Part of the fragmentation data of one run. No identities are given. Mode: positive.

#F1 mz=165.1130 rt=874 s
TOP (above 70% of base peak):
165.111
HIGH (30-70%):
124.088
MID (10-30%):
83.055; 122.090; 125.096; 148.090
LOW (below 10%):
81.036; 121.958; 123.089; 125.069; 136.090; 149.070

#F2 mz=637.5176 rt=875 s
TOP (above 70% of base peak):
637.517
MID (10-30%):
330.255
LOW (below 10%):
101.068; 143.109; 158.963; 174.950; 180.110; 226.946; 243.186; 293.296; 331.263; 332.265; 416.939; 445.401; 446.460; 498.896; 580.196; 602.527; 634.448; 634.538; 635.498; 635.543

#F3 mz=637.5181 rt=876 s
TOP (above 70% of base peak):
637.517
MID (10-30%):
634.453
LOW (below 10%):
101.070; 158.964; 184.108; 187.081; 193.154; 226.949; 269.128; 282.279; 310.279; 330.255; 331.257; 332.266; 430.913; 434.420; 567.465; 573.514; 635.448; 635.489; 635.536; 635.867

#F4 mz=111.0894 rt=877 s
TOP (above 70% of base peak):
111.090
MID (10-30%):
97.007
LOW (below 10%):
78.995; 93.052; 97.997; 101.006

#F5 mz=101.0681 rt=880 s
TOP (above 70% of base peak):
101.068
MID (10-30%):
98.004
LOW (below 10%):
81.996; 85.989; 88.001; 88.997; 97.006; 98.119

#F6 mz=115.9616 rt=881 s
TOP (above 70% of base peak):
115.962
HIGH (30-70%):
74.933
MID (10-30%):
92.946
LOW (below 10%):
76.929; 95.948; 98.960; 102.943

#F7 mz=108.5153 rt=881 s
TOP (above 70% of base peak):
87.001; 96.006
HIGH (30-70%):
98.012
MID (10-30%):
77.994; 97.008
LOW (below 10%):
76.996; 78.996; 82.993; 86.008; 86.081; 89.005; 95.012; 98.948; 105.007; 106.008; 107.003

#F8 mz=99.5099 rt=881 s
TOP (above 70% of base peak):
97.007
HIGH (30-70%):
87.002; 88.002
MID (10-30%):
89.000; 98.005
LOW (below 10%):
78.996; 83.995; 87.099; 88.112; 88.947; 89.085; 96.004

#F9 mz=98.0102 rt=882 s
TOP (above 70% of base peak):
87.001; 88.002
HIGH (30-70%):
77.994; 96.011
MID (10-30%):
86.004; 95.007
LOW (below 10%):
74.974; 92.944

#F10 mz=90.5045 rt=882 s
TOP (above 70% of base peak):
87.001
HIGH (30-70%):
88.002
LOW (below 10%):
77.995; 78.996; 79.014; 86.972; 87.935; 88.981; 88.999

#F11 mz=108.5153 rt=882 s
TOP (above 70% of base peak):
87.001; 96.007
HIGH (30-70%):
98.011
MID (10-30%):
86.004; 105.011
LOW (below 10%):
76.996; 77.997; 78.987; 82.996; 87.028; 87.105; 90.001; 90.939; 93.004; 97.007; 98.948; 99.011; 99.944; 104.009; 104.027

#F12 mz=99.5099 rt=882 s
TOP (above 70% of base peak):
97.007
HIGH (30-70%):
87.002; 88.001; 96.007
MID (10-30%):
89.002; 98.005
LOW (below 10%):
77.997; 78.992; 82.996; 90.947; 92.864; 92.945

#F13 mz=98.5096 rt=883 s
TOP (above 70% of base peak):
87.000; 96.007; 97.007
HIGH (30-70%):
88.002
MID (10-30%):
77.994
LOW (below 10%):
74.935; 83.994; 89.999; 91.008; 95.009; 96.030; 96.986

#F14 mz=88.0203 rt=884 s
TOP (above 70% of base peak):
86.004
MID (10-30%):
77.996

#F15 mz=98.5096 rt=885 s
TOP (above 70% of base peak):
87.001; 96.006; 97.007
MID (10-30%):
78.994; 88.004; 90.944
LOW (below 10%):
77.988; 86.001; 87.098; 91.947; 95.010

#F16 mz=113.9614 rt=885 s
TOP (above 70% of base peak):
113.961
HIGH (30-70%):
90.944
MID (10-30%):
90.000; 90.998; 108.957
LOW (below 10%):
84.965; 86.949; 92.945; 93.021; 99.004; 99.995; 100.010; 100.942; 101.008; 102.967; 103.108; 104.012; 105.939; 107.956; 108.013; 110.952; 111.013

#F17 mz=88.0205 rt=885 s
TOP (above 70% of base peak):
77.995

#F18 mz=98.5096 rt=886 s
TOP (above 70% of base peak):
87.001
HIGH (30-70%):
96.006
MID (10-30%):
77.996; 97.007
LOW (below 10%):
78.997; 88.002; 89.005; 90.008; 90.941; 95.010; 95.028

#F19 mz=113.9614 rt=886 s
TOP (above 70% of base peak):
113.962
HIGH (30-70%):
90.944
LOW (below 10%):
74.934; 84.958; 85.940; 89.948; 90.999; 99.004; 99.999; 100.923; 100.946; 101.002; 101.934; 102.008; 102.947; 102.972; 103.006; 107.951; 108.955; 111.010; 111.990

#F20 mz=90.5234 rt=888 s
TOP (above 70% of base peak):
87.001
MID (10-30%):
88.021
LOW (below 10%):
77.995; 79.015; 80.896; 81.933; 82.992; 83.992; 87.051; 88.000

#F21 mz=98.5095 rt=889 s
TOP (above 70% of base peak):
87.001; 96.005
HIGH (30-70%):
97.008
MID (10-30%):
77.996; 95.010
LOW (below 10%):
79.013; 86.001; 87.068; 88.946; 90.000; 90.949; 96.075

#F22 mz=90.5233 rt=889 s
TOP (above 70% of base peak):
87.002
MID (10-30%):
88.003
LOW (below 10%):
77.014; 77.994; 79.016; 80.002; 81.041; 82.993; 83.998; 86.966; 88.021

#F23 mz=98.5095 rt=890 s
TOP (above 70% of base peak):
87.001
HIGH (30-70%):
96.006
MID (10-30%):
77.997; 86.000
LOW (below 10%):
76.999; 82.994; 88.950; 88.979; 95.006; 97.007

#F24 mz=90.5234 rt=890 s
TOP (above 70% of base peak):
87.001
MID (10-30%):
77.996
LOW (below 10%):
79.015; 81.968; 82.011; 88.001; 88.021; 88.996

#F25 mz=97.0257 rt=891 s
TOP (above 70% of base peak):
87.002
MID (10-30%):
90.012; 95.010
LOW (below 10%):
77.995; 78.045; 78.093; 87.035; 90.945; 93.016

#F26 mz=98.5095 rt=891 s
TOP (above 70% of base peak):
87.002
HIGH (30-70%):
96.007
LOW (below 10%):
86.003; 87.090; 88.002; 88.949; 90.943; 93.102; 95.009; 97.006

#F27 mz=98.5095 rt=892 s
TOP (above 70% of base peak):
87.001; 96.006
MID (10-30%):
77.995; 86.004
LOW (below 10%):
80.047; 86.973; 88.000; 90.007; 90.947; 91.948; 94.010; 95.009; 97.005

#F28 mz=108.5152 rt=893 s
TOP (above 70% of base peak):
87.001
HIGH (30-70%):
96.007
MID (10-30%):
77.997; 86.004
LOW (below 10%):
76.999; 82.995; 86.936; 88.003; 90.944; 95.008; 97.000; 97.952; 98.013; 99.011; 99.944; 100.943; 104.015; 105.012; 105.100

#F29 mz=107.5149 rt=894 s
TOP (above 70% of base peak):
86.003; 93.017
HIGH (30-70%):
84.012; 95.007
MID (10-30%):
75.007; 86.030; 87.002; 88.946; 105.031

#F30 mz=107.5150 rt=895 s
TOP (above 70% of base peak):
93.019
HIGH (30-70%):
86.005; 95.010
MID (10-30%):
75.006; 79.047; 84.011; 97.007; 105.025
LOW (below 10%):
82.978

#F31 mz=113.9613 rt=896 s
TOP (above 70% of base peak):
113.961
MID (10-30%):
90.944
LOW (below 10%):
99.008; 100.940; 102.006; 103.012; 104.008; 108.955; 110.014; 111.016

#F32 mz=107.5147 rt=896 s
TOP (above 70% of base peak):
86.004; 93.018
MID (10-30%):
84.012; 105.029
LOW (below 10%):
75.006; 77.000; 87.005; 88.019; 90.881; 95.009; 95.021; 96.012; 97.949; 98.942; 104.000; 106.012

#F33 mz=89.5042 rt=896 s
TOP (above 70% of base peak):
87.001
MID (10-30%):
86.004
LOW (below 10%):
77.978; 77.995; 82.993; 85.971; 88.002

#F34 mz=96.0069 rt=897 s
TOP (above 70% of base peak):
87.002
HIGH (30-70%):
96.007
MID (10-30%):
90.945
LOW (below 10%):
74.931; 75.007; 76.998; 77.994; 81.933; 82.011; 85.006; 86.004; 92.003

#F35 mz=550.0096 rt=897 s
TOP (above 70% of base peak):
526.990; 538.502
HIGH (30-70%):
527.494
MID (10-30%):
115.957; 133.969; 539.003; 540.507
LOW (below 10%):
95.008; 352.903; 454.931; 456.935; 487.130; 491.311; 518.975; 525.987; 526.451; 526.502; 528.002; 529.495; 537.509; 537.986; 539.503

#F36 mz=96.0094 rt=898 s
TOP (above 70% of base peak):
87.002
HIGH (30-70%):
96.007
MID (10-30%):
77.996; 86.003
LOW (below 10%):
82.993; 87.024; 88.003; 90.944; 93.020; 94.011

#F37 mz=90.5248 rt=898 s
TOP (above 70% of base peak):
87.002
MID (10-30%):
77.996
LOW (below 10%):
81.934; 82.987; 86.004; 86.968; 87.060; 87.083; 88.002; 88.021

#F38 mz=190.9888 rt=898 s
TOP (above 70% of base peak):
164.982
MID (10-30%):
90.946; 91.049; 105.960; 116.960; 118.943; 135.046; 144.978; 148.983; 149.957; 150.966; 156.030; 157.985; 162.985; 165.988; 166.999
LOW (below 10%):
108.903; 119.960; 121.972; 130.965; 170.969; 182.124

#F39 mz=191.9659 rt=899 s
TOP (above 70% of base peak):
164.983
MID (10-30%):
90.945; 121.963; 148.986; 149.009; 174.977
LOW (below 10%):
100.967; 116.961; 130.967; 131.000; 133.958; 135.014; 135.039; 148.955; 149.955; 158.990; 159.973; 162.987; 165.985; 167.976; 178.958; 182.994

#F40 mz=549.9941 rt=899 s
TOP (above 70% of base peak):
526.994; 538.501
MID (10-30%):
115.958; 527.501; 539.009
LOW (below 10%):
97.101; 133.961; 151.980; 350.968; 453.295; 453.949; 462.889; 517.143; 520.181; 525.989; 526.400; 526.497; 528.001; 537.508; 539.502; 540.498; 545.964

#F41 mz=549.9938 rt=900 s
TOP (above 70% of base peak):
538.500
HIGH (30-70%):
526.991; 538.999
MID (10-30%):
115.959; 526.496; 527.497; 539.502
LOW (below 10%):
133.967; 395.487; 402.707; 416.186; 453.955; 481.744; 494.215; 517.982; 527.998; 528.986; 537.510; 538.290; 539.650; 540.008; 545.953

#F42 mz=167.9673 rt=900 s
TOP (above 70% of base peak):
84.958
MID (10-30%):
125.982; 126.973; 131.973; 143.992
LOW (below 10%):
86.954; 102.967; 112.967; 113.956; 121.081; 121.966; 122.966; 140.950; 142.967; 146.999; 147.972; 148.017; 149.011; 155.976; 162.006; 162.997; 166.094

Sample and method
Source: Mus musculus
MS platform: maXis
Sample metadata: strain: C57Bl/6; antibiotics: none; genotype: Iga knockout; treatment: high-fat diet; extract: ethanol-water (9:1); material: feces; method: reverse phase C18, ESI positive, maXis Impact HD; time: 11 months; health: NASH, HCC, no IgA
Project: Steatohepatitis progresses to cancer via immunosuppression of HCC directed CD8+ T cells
